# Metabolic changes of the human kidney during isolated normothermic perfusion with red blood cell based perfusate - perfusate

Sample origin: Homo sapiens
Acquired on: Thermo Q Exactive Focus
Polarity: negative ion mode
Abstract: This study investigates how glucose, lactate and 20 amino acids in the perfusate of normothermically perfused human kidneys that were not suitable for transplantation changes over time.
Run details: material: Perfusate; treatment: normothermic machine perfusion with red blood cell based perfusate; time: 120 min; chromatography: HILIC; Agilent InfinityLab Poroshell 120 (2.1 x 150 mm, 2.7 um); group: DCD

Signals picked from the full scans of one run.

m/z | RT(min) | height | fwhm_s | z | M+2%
509.022 | 12.57 | 2.9e5 | 12 | - | -
384.905 | 12.57 | 2.9e5 | 21 | - | -
141.017 | 12.58 | 3.4e8 | 26 | 1 | -
223.020 | 12.58 | 3.8e7 | 20 | 1 | 1
278.941 | 12.58 | 2.5e7 | 26 | - | -
305.023 | 12.58 | 1.6e7 | 15 | 1 | -
300.923 | 12.58 | 4.0e6 | 23 | - | -
345.015 | 12.58 | 3.5e6 | 16 | 1 | 3
442.948 | 12.58 | 2.7e6 | 16 | - | -
382.926 | 12.58 | 2.1e6 | 17 | 1 | -
464.930 | 12.58 | 1.5e6 | 15 | - | -
410.987 | 12.58 | 1.4e6 | 15 | 1 | 5
427.018 | 12.58 | 9.9e5 | 14 | - | -
172.958 | 12.58 | 8.6e5 | 12 | - | -
368.976 | 12.58 | 6.8e5 | 15 | - | -
340.916 | 12.58 | 6.3e5 | 22 | - | -
404.908 | 12.58 | 4.9e5 | 17 | - | -
388.029 | 12.58 | 4.7e5 | 14 | - | -
264.926 | 12.58 | 3.8e5 | 25 | - | -
194.906 | 12.58 | 1.2e6 | 19 | - | -
182.013 | 12.58 | 6.8e5 | 24 | - | -
492.990 | 12.58 | 5.1e5 | 14 | - | -
264.016 | 12.58 | 4.8e5 | 17 | 1 | -
117.929 | 12.58 | 3.5e5 | 15 | - | -
450.979 | 12.58 | 3.4e5 | 14 | - | -
551.032 | 12.58 | 3.2e5 | 12 | - | -
209.004 | 12.59 | 4.9e5 | 20 | - | -
155.032 | 12.59 | 3.5e5 | 22 | - | -
151.026 | 12.59 | 3.0e5 | 30 | - | -
127.001 | 12.60 | 3.5e6 | 26 | - | -
328.984 | 12.60 | 2.2e6 | 18 | 1 | -
469.029 | 12.60 | 1.2e6 | 13 | - | -
524.951 | 12.60 | 7.4e5 | 14 | - | -
546.932 | 12.60 | 7.1e5 | 14 | - | -
602.854 | 12.60 | 2.9e5 | 15 | - | -
574.993 | 12.60 | 2.9e5 | 11 | - | -
181.009 | 12.61 | 1.6e7 | 25 | - | -
140.973 | 12.61 | 8.3e5 | 2 | - | -
78.958 | 12.61 | 4.1e5 | 9 | - | -
246.981 | 12.62 | 4.9e6 | 23 | - | -
428.103 | 12.62 | 1.3e6 | 30 | - | -
197.942 | 12.62 | 5.5e5 | 35 | - | -
224.999 | 12.62 | 4.1e5 | 25 | - | -
486.912 | 12.62 | 3.0e5 | 13 | - | -
141.061 | 12.62 | 8.5e5 | 1 | - | -
120.038 | 12.62 | 8.5e5 | 14 | - | -
140.971 | 12.62 | 7.2e5 | 2 | - | -
438.848 | 12.63 | 3.0e5 | 22 | - | -
133.051 | 12.64 | 3.8e5 | 26 | - | -
142.996 | 12.66 | 2.4e6 | 31 | - | -
368.081 | 12.66 | 1.0e6 | 39 | - | -
286.973 | 12.66 | 1.0e6 | 21 | - | -
352.945 | 12.66 | 3.9e5 | 18 | - | -
247.984 | 12.66 | 2.9e5 | 21 | - | -
258.986 | 12.66 | 4.1e5 | 26 | - | -
99.006 | 12.67 | 1.1e7 | 33 | - | -
146.966 | 12.70 | 9.5e5 | 30 | - | -
140.971 | 12.70 | 6.6e5 | 3 | - | -
302.902 | 12.70 | 3.9e5 | 30 | - | -
204.970 | 12.73 | 1.8e6 | 26 | - | -
258.913 | 12.73 | 1.2e6 | 29 | - | -
270.942 | 12.73 | 5.3e5 | 23 | - | -
78.959 | 12.74 | 4.0e5 | 10 | - | -
236.931 | 12.75 | 7.6e5 | 34 | - | -
218.920 | 12.76 | 4.6e5 | 34 | - | -
144.975 | 12.77 | 4.2e5 | 43 | - | -
141.061 | 12.79 | 5.3e5 | 4 | - | -
162.960 | 12.80 | 5.2e5 | 22 | - | -
78.958 | 12.80 | 4.1e5 | 5 | - | -
176.983 | 12.81 | 9.2e5 | 39 | - | -
140.971 | 12.83 | 4.6e5 | 4 | - | -
165.019 | 12.83 | 1.3e6 | 7 | - | -
174.894 | 12.83 | 2.9e5 | 5 | - | -
115.007 | 12.87 | 2.9e5 | 6 | - | -
141.063 | 12.87 | 2.9e5 | 2 | - | -
100.985 | 12.88 | 1.0e6 | 48 | - | -
140.973 | 12.90 | 3.3e5 | 6 | - | -
146.046 | 12.90 | 8.2e5 | 20 | - | -
78.958 | 12.91 | 3.8e5 | 14 | - | -
147.030 | 12.91 | 3.6e5 | 14 | - | -
165.019 | 12.93 | 2.4e6 | 25 | - | -
175.060 | 12.93 | 9.3e5 | 12 | 1 | -
357.103 | 12.93 | 6.3e5 | 9 | 1 | -
121.029 | 12.93 | 4.5e5 | 17 | 1 | -
121.031 | 12.94 | 4.6e5 | 31 | - | -
289.104 | 12.95 | 3.1e5 | 7 | 1 | -
78.958 | 12.98 | 3.4e5 | 7 | - | -
288.072 | 12.99 | 1.7e6 | 9 | 1 | 2
291.083 | 13.00 | 2.2e6 | 8 | 1 | -
191.019 | 13.00 | 4.8e6 | 25 | 1 | -
174.895 | 13.00 | 2.9e5 | 10 | - | -
175.018 | 13.08 | 3.1e5 | 6 | - | -
78.958 | 13.14 | 3.5e5 | 12 | - | -
121.031 | 13.17 | 4.7e5 | 5 | - | -
78.958 | 13.23 | 3.2e5 | 6 | - | -
121.031 | 13.25 | 4.6e5 | 6 | - | -
78.958 | 13.29 | 3.1e5 | 8 | - | -
174.895 | 13.30 | 2.9e5 | 15 | - | -
462.042 | 13.35 | 8.8e5 | 242 | - | -
350.920 | 13.40 | 8.3e6 | 160 | - | -
78.958 | 13.41 | 2.9e5 | 3 | - | -
121.031 | 13.69 | 4.8e5 | 31 | - | -
96.969 | 14.80 | 3.1e5 | 45 | - | -
96.969 | 15.61 | 3.0e5 | 23 | - | -
131.082 | 15.93 | 4.3e5 | 24 | 1 | -
96.969 | 15.95 | 2.9e5 | 71 | - | -
173.104 | 15.96 | 3.8e5 | 24 | - | -
184.136 | 16.00 | 1.3e6 | 23 | - | -
145.098 | 16.28 | 1.7e6 | 30 | - | -
173.009 | 16.51 | 8.3e5 | 385 | - | -
392.876 | 16.75 | 3.7e5 | 291 | - | -
120.038 | 17.59 | 9.7e5 | 487 | - | -
121.031 | 18.15 | 6.8e5 | 426 | - | -
119.035 | 18.16 | 2.0e7 | 813 | - | -
275.882 | 18.33 | 3.7e5 | 351 | - | -
274.882 | 18.45 | 3.6e6 | 353 | - | -
227.005 | 18.50 | 1.1e6 | 351 | - | -
156.001 | 18.66 | 4.3e5 | 534 | - | -
155.002 | 18.70 | 8.4e6 | 609 | 1 | -
352.859 | 18.70 | 3.7e5 | 50 | - | -
234.923 | 18.73 | 2.4e6 | 67 | - | -
312.900 | 18.73 | 4.2e5 | 58 | - | -
156.998 | 18.74 | 2.9e5 | 523 | - | -
112.985 | 18.75 | 5.8e5 | 547 | - | -
252.934 | 18.88 | 2.1e6 | 67 | - | -
330.911 | 18.90 | 8.0e5 | 54 | - | -
343.994 | 18.91 | 3.1e5 | 58 | - | -
166.983 | 18.94 | 2.2e6 | 422 | - | -
347.102 | 18.94 | 1.3e6 | 440 | - | -
315.041 | 19.05 | 6.2e5 | 61 | - | -
348.095 | 19.17 | 6.7e5 | 467 | - | -
194.906 | 19.28 | 1.1e7 | 117 | - | -
195.906 | 19.28 | 1.8e6 | 114 | - | -
284.919 | 19.28 | 3.9e5 | 77 | - | -
192.911 | 19.34 | 5.3e5 | 115 | - | -
288.073 | 19.34 | 2.3e6 | 70 | - | -
272.883 | 19.34 | 9.9e5 | 108 | - | -
291.083 | 19.34 | 7.5e5 | 57 | 1 | -
196.903 | 19.35 | 4.8e5 | 83 | - | -
216.854 | 19.37 | 3.5e5 | 55 | - | -
166.054 | 19.74 | 3.3e6 | 522 | - | -
247.990 | 19.82 | 3.8e5 | 83 | - | -
286.078 | 19.94 | 7.6e6 | 285 | - | -
287.081 | 19.99 | 6.7e5 | 167 | - | -
172.958 | 20.30 | 1.1e6 | 209 | - | -
115.007 | 20.39 | 5.6e5 | 89 | - | -
235.953 | 20.42 | 1.0e6 | 115 | - | -
94.980 | 20.61 | 4.6e6 | 474 | - | -
115.007 | 20.85 | 7.4e5 | 33 | - | -
115.007 | 21.13 | 8.0e5 | 8 | - | -
115.007 | 21.62 | 8.7e5 | 30 | - | -
115.007 | 21.89 | 1.0e6 | 19 | - | -
115.007 | 21.98 | 9.8e5 | 4 | - | -
116.928 | 22.36 | 2.7e6 | 252 | - | -
117.929 | 22.43 | 3.3e5 | 243 | - | -
212.075 | 22.55 | 5.2e6 | 235 | 1 | -
186.103 | 22.71 | 1.7e6 | 200 | 1 | -
256.236 | 22.71 | 4.6e5 | 150 | - | -
135.971 | 22.71 | 4.2e5 | 191 | - | -
136.892 | 22.71 | 3.3e5 | 107 | - | -
134.895 | 22.72 | 1.3e6 | 116 | - | -
158.072 | 22.72 | 6.5e5 | 181 | - | -
216.854 | 22.72 | 4.3e5 | 100 | - | -
138.013 | 22.72 | 4.1e5 | 187 | - | -
133.077 | 22.75 | 3.7e5 | 159 | - | -
149.072 | 22.82 | 4.0e5 | 142 | - | -
182.093 | 22.85 | 8.1e5 | 114 | - | -
82.030 | 22.86 | 2.5e6 | 200 | - | -
200.119 | 22.89 | 4.9e5 | 190 | - | -
255.233 | 22.93 | 2.8e6 | 161 | - | -
283.264 | 22.93 | 1.4e6 | 125 | - | -
147.093 | 22.93 | 9.0e5 | 161 | - | -
73.029 | 22.93 | 8.3e5 | 617 | - | -
163.088 | 22.94 | 4.3e5 | 140 | - | -
149.108 | 22.97 | 3.2e5 | 111 | - | -
115.007 | 22.98 | 1.1e6 | 59 | - | -
109.041 | 22.98 | 3.7e5 | 165 | - | -
117.004 | 22.99 | 4.2e5 | 137 | - | -
172.958 | 23.40 | 5.5e5 | 24 | - | -
146.966 | 23.49 | 3.9e5 | 10 | - | -
216.853 | 23.50 | 1.3e6 | 8 | - | -
349.074 | 23.50 | 3.4e5 | 9 | - | -
116.928 | 23.51 | 5.1e6 | 8 | - | -
94.980 | 23.51 | 2.3e6 | 22 | - | -
134.895 | 23.51 | 1.9e6 | 7 | - | -
194.906 | 23.51 | 1.1e6 | 11 | - | -
161.913 | 23.51 | 6.1e5 | 8 | - | -
117.929 | 23.51 | 5.9e5 | 8 | - | -
186.103 | 23.51 | 5.6e5 | 9 | 1 | -
136.892 | 23.51 | 5.1e5 | 7 | - | -
115.007 | 23.51 | 4.2e5 | 10 | 1 | 36
147.093 | 23.51 | 3.1e5 | 10 | 1 | -
121.029 | 23.51 | 6.1e5 | 2 | 1 | -
248.973 | 23.51 | 5.2e5 | 8 | 1 | -
185.061 | 23.51 | 4.9e5 | 2 | 1 | -
213.056 | 23.51 | 4.3e5 | 2 | 1 | 15
212.075 | 23.93 | 4.5e5 | 34 | - | -
243.899 | 24.09 | 5.7e5 | 26 | - | -
248.973 | 24.22 | 5.3e5 | 21 | - | -
248.973 | 24.39 | 3.6e5 | 2 | 1 | -
248.973 | 24.55 | 5.7e5 | 2 | 1 | -
243.899 | 24.55 | 3.8e5 | 2 | - | -
